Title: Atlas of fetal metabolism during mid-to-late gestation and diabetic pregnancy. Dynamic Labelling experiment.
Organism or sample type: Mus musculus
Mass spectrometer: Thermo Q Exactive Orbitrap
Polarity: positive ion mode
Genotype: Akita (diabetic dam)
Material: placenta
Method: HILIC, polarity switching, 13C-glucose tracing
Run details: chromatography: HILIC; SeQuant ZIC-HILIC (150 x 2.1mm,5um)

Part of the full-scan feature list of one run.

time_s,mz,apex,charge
1399,274.2729,5.7e4,-
1399,685.4328,2.3e4,1
1399,369.3825,1.6e4,-
1399,234.9046,6.0e3,-
1399,760.7898,4.4e3,-
1399,170.9499,3.9e3,-
1403,246.2418,6.7e4,1
1403,313.3200,1.8e4,-
1403,341.3512,1.5e4,-
1403,145.0756,1.5e4,-
1403,144.0805,1.3e4,-
1403,687.7994,4.2e3,-
1403,184.0634,3.9e3,-
1403,844.7719,3.9e3,-
1403,129.0520,3.7e3,-
1403,136.0866,3.7e3,-
1406,168.0684,4.4e4,-
1406,218.2107,2.4e4,-
1406,285.2889,7.7e3,-
1406,709.7815,5.3e3,-
1406,154.0527,5.1e3,-
1406,140.0701,3.5e3,-
1406,740.7814,3.4e3,-
1409,512.5018,7.5e3,-
1409,928.7526,5.3e3,-
1409,128.9641,4.7e3,-
1409,445.1179,3.2e3,-
1409,396.8471,2.7e3,-
1413,90.0916,4.5e4,-
1413,232.0397,6.8e3,-
1413,242.1572,4.2e3,-
1417,128.9483,3.8e4,-
1417,647.4562,1.3e4,1
1417,128.9698,6.6e3,-
1417,206.0243,4.6e3,-
1417,822.7374,3.8e3,-
1417,249.1840,3.0e3,-
1417,327.3357,2.6e3,-
1420,128.9490,3.4e4,-
1420,446.9991,3.6e3,-
